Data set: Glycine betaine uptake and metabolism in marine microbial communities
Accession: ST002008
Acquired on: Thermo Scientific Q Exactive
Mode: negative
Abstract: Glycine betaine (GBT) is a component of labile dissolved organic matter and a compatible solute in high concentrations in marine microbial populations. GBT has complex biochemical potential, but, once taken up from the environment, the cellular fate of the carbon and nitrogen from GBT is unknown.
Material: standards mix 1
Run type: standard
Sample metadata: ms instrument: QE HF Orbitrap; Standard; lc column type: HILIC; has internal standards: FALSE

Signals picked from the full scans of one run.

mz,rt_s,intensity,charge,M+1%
228.1306,71,1.4e5,-,-
101.0233,72,3.7e5,-,-
60.9735,72,2.0e5,-,-
94.9919,72,1.1e5,-,-
92.0243,74,3.7e5,-,-
136.0507,74,3.0e5,-,-
148.0507,74,1.5e5,-,-
115.0026,74,1.5e5,-,-
99.0189,74,1.3e5,-,-
61.0011,75,6.9e5,-,-
60.9668,75,3.0e5,-,-
61.0170,77,6.4e5,-,-
60.9744,77,2.0e5,-,-
180.9574,78,1.6e5,-,-
228.9317,79,2.0e5,-,-
165.0186,80,1.5e5,-,-
246.9299,80,1.4e5,-,-
344.9792,80,1.2e5,-,-
89.0234,80,8.7e4,-,-
60.8696,80,7.3e5,-,-
72.9919,80,1.6e5,-,-
128.0343,80,1.1e5,-,-
256.8465,81,9.7e4,-,-
163.0617,82,1.7e5,-,-
80.9157,86,1.0e5,-,-
60.9789,87,3.0e5,-,-
148.0508,88,6.9e5,-,-
133.0510,88,6.5e5,-,-
136.0507,88,5.8e5,-,-
92.0243,88,5.8e5,-,-
163.0617,88,5.8e5,-,-
134.0351,88,5.7e5,-,-
150.0665,88,4.8e5,-,-
123.0554,88,4.5e5,-,-
65.0134,88,3.4e5,-,-
110.0349,88,2.5e5,-,-
162.0665,88,2.4e5,-,-
95.0240,88,2.1e5,-,-
228.1180,88,1.9e5,-,-
136.9476,88,1.2e5,-,-
280.9833,89,1.2e5,-,-
68.0130,90,2.2e5,-,-
111.0553,90,2.0e5,-,-
227.2015,91,2.1e5,-,-
213.0734,91,1.6e5,-,-
140.9646,91,1.4e5,-,-
143.0704,93,1.2e5,-,-
228.1113,95,2.0e5,-,-
281.2490,95,1.2e5,-,-
94.9795,96,7.7e5,-,-
228.0699,96,1.1e5,-,-
165.0186,96,9.2e4,-,-
60.9671,97,6.2e5,-,-
61.0271,97,2.9e5,-,-
154.0866,97,1.3e5,-,-
60.9671,99,4.1e5,-,-
61.0359,99,2.6e5,-,-
61.0100,99,1.8e5,-,-
164.0346,100,1.7e5,-,-
228.1057,103,1.8e5,-,-
61.0066,103,1.5e5,-,-
317.1397,104,2.2e5,-,-
60.9791,105,2.6e5,-,-
163.0617,105,2.2e5,-,-
188.9388,107,1.7e5,-,-
129.0546,107,1.3e5,-,-
60.8695,108,5.7e5,-,-
91.0290,109,6.4e5,-,-
82.0399,109,6.4e5,-,-
82.0287,109,5.1e5,-,-
92.0243,109,4.6e5,-,-
123.0553,109,4.1e5,-,-
290.1402,109,4.1e5,-,-
157.0512,109,3.3e5,-,-
81.0446,109,3.0e5,-,-
95.0240,109,2.7e5,-,-
186.0781,109,2.3e5,-,-
99.0189,109,2.1e5,-,-
122.9665,109,1.5e5,-,-
60.9735,109,1.4e5,-,-
60.9474,110,2.9e5,-,-
60.9788,110,2.4e5,-,-
164.0346,111,1.6e5,-,-
246.9301,111,1.5e5,-,-
228.0700,111,1.4e5,-,-
102.0549,111,1.2e5,-,-
262.1451,111,1.2e5,-,-
180.9575,112,1.8e5,-,-
138.0188,112,1.0e5,-,-
165.0184,113,8.8e4,-,-
241.1448,114,1.1e5,-,-
413.0774,115,7.6e5,1,20
513.0030,115,2.0e5,-,-
162.9817,116,7.3e5,-,-
61.0168,116,5.3e5,-,-
118.9915,116,2.7e5,-,-
247.1705,116,2.6e5,-,-
323.0636,116,1.5e5,-,-
138.9095,116,1.3e5,-,-
229.1444,117,1.0e5,-,-
227.2015,118,1.7e5,-,-
210.0592,118,1.7e5,-,-
228.0998,118,1.6e5,-,-
87.0076,119,1.8e5,-,-
201.1493,120,1.3e5,-,-
187.0971,120,1.2e5,-,-
236.1054,120,9.3e4,-,-
215.0740,121,2.7e5,-,-
115.0026,121,9.6e4,-,-
199.1699,122,5.9e5,-,-
138.0663,122,2.8e5,-,-
130.0401,122,2.6e5,-,-
214.0808,122,2.5e5,-,-
72.9919,122,1.6e5,-,-
215.1648,122,1.1e5,-,-
61.0096,123,1.4e5,-,-
185.1542,124,2.8e5,-,-
61.0054,124,2.3e5,-,-
65.9972,125,2.7e5,-,-
187.1334,125,2.7e5,-,-
100.0393,125,1.5e5,-,-
114.0186,125,1.5e5,-,-
165.0402,127,4.5e5,-,-
139.9372,127,1.6e5,-,-
114.9352,128,7.2e5,-,-
184.9374,128,1.6e5,-,-
173.1177,130,6.0e5,-,-
253.1447,130,1.5e5,-,-
129.0911,130,1.5e5,-,-
82.0399,133,7.4e5,-,-
65.0134,133,7.4e5,-,-
105.0448,133,5.8e5,-,-
121.0509,133,5.7e5,-,-
120.0557,133,5.4e5,-,-
148.0508,133,5.2e5,-,-
68.0130,133,5.0e5,-,-
136.0507,133,5.0e5,-,-
150.0665,133,4.7e5,-,-
133.0510,133,4.7e5,-,-
123.0554,133,4.5e5,-,-
163.0617,133,4.4e5,-,-
134.0350,133,4.3e5,-,-
81.0446,133,3.8e5,-,-
111.0553,133,3.7e5,-,-
171.0669,133,3.6e5,-,-
95.0240,133,3.2e5,-,-
99.0189,133,2.9e5,-,-
118.0400,133,2.7e5,-,-
154.0866,133,1.6e5,-,-
173.0826,134,2.5e5,-,-
165.0186,134,1.6e5,-,-
343.0270,134,1.2e5,-,-
228.0921,135,2.1e5,-,-
170.0275,136,5.1e5,-,-
150.0303,136,2.6e5,-,-
381.9796,136,2.2e5,-,-
72.0079,136,1.6e5,-,-
159.1019,137,2.9e5,-,-
213.9635,138,4.3e5,-,-
151.0227,138,2.5e5,-,-
303.0346,139,3.2e5,-,-
283.0573,139,3.1e5,-,-
563.1125,139,2.8e5,-,-
382.9743,139,1.7e5,-,-
60.9787,141,2.9e5,-,-
213.0731,141,1.7e5,-,-
281.2491,141,1.1e5,-,-
60.9667,142,5.0e5,-,-
61.0359,142,2.6e5,-,-
60.9474,142,2.4e5,-,-
61.0097,142,1.6e5,-,-
228.0855,143,2.3e5,-,-
215.1651,143,1.2e5,-,-
61.9981,144,2.3e5,-,-
121.0509,144,1.1e5,-,-
61.0169,145,6.3e5,-,-
199.0067,145,1.9e5,-,-
165.9631,147,5.5e5,-,-
210.0592,147,2.1e5,-,-
109.9410,147,1.9e5,-,-
188.9387,147,1.5e5,-,-
145.0862,147,4.2e5,-,-
185.1177,147,1.5e5,-,-
325.1869,147,1.3e5,-,-
112.9361,147,9.5e4,-,-
201.0224,148,2.0e5,-,-
180.0330,148,1.4e5,-,-
138.0188,149,1.9e5,-,-
202.1234,151,7.4e5,-,-
132.0558,151,7.3e5,-,-
171.0666,151,3.5e5,-,-
131.0354,151,2.8e5,-,-
133.0511,151,2.7e5,-,-
150.0665,151,2.0e5,-,-
281.1611,151,1.6e5,-,-
99.0077,151,1.3e5,-,-
228.9319,151,1.1e5,-,-
146.0239,151,1.1e5,-,-
171.0115,153,1.9e5,-,-
201.1492,153,1.9e5,-,-
165.9784,154,5.1e5,-,-
150.0011,154,4.4e5,-,-
173.1177,154,2.9e5,-,-
60.9735,154,2.0e5,-,-
175.0970,154,1.7e5,-,-
129.0547,154,1.6e5,-,-
179.0343,154,1.3e5,-,-
246.9300,154,1.3e5,-,-
188.9388,155,1.2e5,-,-
61.0273,156,3.6e5,-,-
193.0502,156,2.6e5,-,-
242.1762,156,1.9e5,-,-
76.9688,156,1.7e5,-,-
60.9671,157,4.6e5,-,-
228.0699,157,1.4e5,-,-
245.1396,157,1.2e5,-,-
139.0061,158,2.2e5,-,-
136.9475,158,1.1e5,-,-
80.9156,158,1.1e5,-,-
82.0399,158,5.8e5,-,-
91.0290,158,5.6e5,-,-
132.0557,158,5.4e5,-,-
381.0895,158,3.6e5,-,-
136.0507,158,3.3e5,-,-
107.0434,158,3.1e5,-,-
82.0287,158,2.7e5,-,-
154.0866,158,2.6e5,-,-
111.0553,158,2.5e5,-,-
149.0599,158,2.5e5,-,-
150.0664,158,2.3e5,-,-
159.0479,159,2.3e5,-,-
149.0002,159,1.5e5,-,-
281.2487,159,1.1e5,-,-
92.0205,160,7.6e5,-,-
513.3297,160,7.1e5,-,-
170.0815,160,5.9e5,-,-
157.0863,160,4.2e5,-,-
199.0972,160,2.5e5,-,-
183.1021,160,2.1e5,-,-
159.1019,161,3.5e5,-,-
143.0705,161,3.2e5,-,-
93.0002,161,3.2e5,-,-
187.0969,161,2.7e5,-,-
173.0817,161,2.6e5,-,-
228.0796,161,2.4e5,-,-
104.0165,161,2.1e5,-,-
169.0864,161,1.4e5,-,-
239.1402,161,1.3e5,-,-
165.0186,161,1.3e5,-,-
101.0597,163,5.8e5,-,-
184.0068,163,1.1e5,-,-
209.0453,164,4.9e5,-,-
103.9979,164,1.2e5,-,-
100.0393,165,1.3e5,-,-
357.0620,166,2.8e5,-,-
94.9919,166,2.0e5,-,-
115.0390,167,2.2e5,-,-
215.0740,167,1.7e5,-,-
110.0349,167,1.2e5,-,-
60.8696,168,7.0e5,-,-
90.9702,168,4.3e5,-,-
72.9919,168,1.3e5,-,-
60.9790,168,2.3e5,-,-
228.0757,168,2.0e5,-,-
194.9054,168,2.0e5,-,-
156.9423,168,1.2e5,-,-
131.0354,169,3.4e5,-,-
105.0447,169,3.3e5,-,-
171.0668,169,3.2e5,-,-
148.0508,169,2.7e5,-,-
163.0617,169,2.5e5,-,-
133.0510,169,2.4e5,-,-
157.0511,169,2.4e5,-,-
159.0667,169,2.2e5,-,-
118.0400,169,2.2e5,-,-
134.0351,169,2.1e5,-,-
123.0554,169,2.1e5,-,-
175.0618,169,1.8e5,-,-
122.0349,169,1.5e5,-,-
202.0725,169,1.2e5,-,-
114.0186,169,1.1e5,-,-
81.0446,170,1.5e5,-,-
227.2015,170,9.5e4,-,-
61.0359,172,2.6e5,-,-
102.0549,172,1.4e5,-,-
180.9575,173,2.6e5,-,-
151.0227,174,2.4e5,-,-
140.9647,175,2.6e5,-,-
143.9147,175,1.6e5,-,-
122.9665,175,1.6e5,-,-
165.0185,176,1.1e5,-,-
116.9334,177,4.0e5,-,-
60.9663,178,3.8e5,-,-
61.0270,178,3.5e5,-,-
81.0446,178,1.4e5,-,-
132.9834,178,1.2e5,-,-
76.9902,178,8.6e4,-,-
60.9782,179,1.8e5,-,-
139.9372,179,1.6e5,-,-
60.7634,179,1.5e5,-,-
336.3274,179,1.0e5,-,-
246.9299,180,1.9e5,-,-
222.9146,180,1.0e5,-,-
120.0556,180,4.4e5,-,-
121.0509,180,3.6e5,-,-
130.0402,180,3.0e5,-,-
148.0507,180,2.1e5,-,-
105.9348,180,1.9e5,-,-
136.0507,180,1.8e5,-,-
163.0616,180,1.7e5,-,-
100.0393,180,1.1e5,-,-
61.0170,181,7.3e5,-,-
60.8696,181,5.9e5,-,-
60.9672,181,5.6e5,-,-
164.0346,181,1.7e5,-,-
228.0695,183,2.5e5,-,-
228.9318,183,1.3e5,-,-
121.0285,184,5.5e5,-,-
188.9389,184,1.5e5,-,-
103.9979,184,1.2e5,-,-
129.0547,185,1.4e5,-,-
134.0463,186,6.0e5,-,-
96.0080,186,1.3e5,-,-
61.0267,189,2.8e5,-,-
109.9409,190,1.8e5,-,-
184.9374,190,1.7e5,-,-
214.0806,191,2.0e5,-,-
61.0099,191,1.9e5,-,-
132.0557,192,5.4e5,-,-
118.0400,192,2.8e5,-,-
130.0400,192,1.9e5,-,-
105.0447,192,1.7e5,-,-
82.0286,193,2.9e5,-,-
92.0242,193,2.4e5,-,-
134.0350,193,1.8e5,-,-
72.9919,193,1.4e5,-,-
114.0186,193,1.4e5,-,-
111.0553,193,1.2e5,-,-
133.0510,193,1.2e5,-,-
359.0193,194,3.0e5,-,-
134.8937,195,1.3e5,-,-
184.0068,196,1.2e5,-,-
60.9738,198,2.2e5,-,-
61.0082,198,1.8e5,-,-
60.8696,199,7.4e5,-,-
280.2652,199,1.0e5,-,-
210.0590,199,9.1e4,-,-
165.0187,200,1.7e5,-,-
87.0076,200,1.2e5,-,-
60.9672,201,4.2e5,-,-
150.0303,201,3.4e5,-,-
215.0740,201,1.5e5,-,-
263.0652,202,3.9e5,-,-
61.0038,203,3.2e5,-,-
242.0864,203,2.3e5,-,-
281.0633,203,1.9e5,-,-
137.0235,203,1.1e5,-,-
325.0657,203,1.1e5,-,-
304.0789,204,5.2e5,-,-
126.0380,204,3.8e5,-,-
277.0599,204,2.2e5,-,-
109.0397,205,7.5e5,-,-
92.0243,205,3.2e5,-,-
136.0507,205,3.1e5,-,-
148.0508,205,2.5e5,-,-
81.0446,205,2.4e5,-,-
150.0664,205,2.3e5,-,-
134.0350,205,2.2e5,-,-
60.9786,205,2.1e5,-,-
111.0553,205,2.1e5,-,-
123.0554,205,1.9e5,-,-
133.9908,206,2.3e5,-,-
323.0074,206,1.5e5,-,-
483.1741,206,1.5e5,-,-
100.0394,206,1.3e5,-,-
138.0187,207,1.4e5,-,-
96.0080,207,1.3e5,-,-
121.0120,207,8.8e4,-,-
154.0866,208,1.4e5,-,-
213.0731,209,1.7e5,-,-
129.0911,209,1.6e5,-,-
210.0592,209,1.1e5,-,-
118.9258,210,1.7e5,-,-
121.0509,210,2.7e5,-,-
228.0642,210,1.9e5,-,-
184.9373,210,1.2e5,-,-
184.0067,210,9.9e4,-,-
227.2016,211,1.8e5,-,-
246.9300,211,1.0e5,-,-
143.0704,213,1.1e5,-,-
171.1020,217,1.0e5,-,-
60.9474,218,3.3e5,-,-
61.0359,218,2.9e5,-,-
115.0387,218,1.1e5,-,-
72.0079,219,1.1e5,-,-
132.0557,220,7.5e5,-,-
91.0290,220,6.9e5,-,-
82.0399,220,5.2e5,-,-
145.0511,220,4.5e5,-,-
157.0509,220,2.9e5,-,-
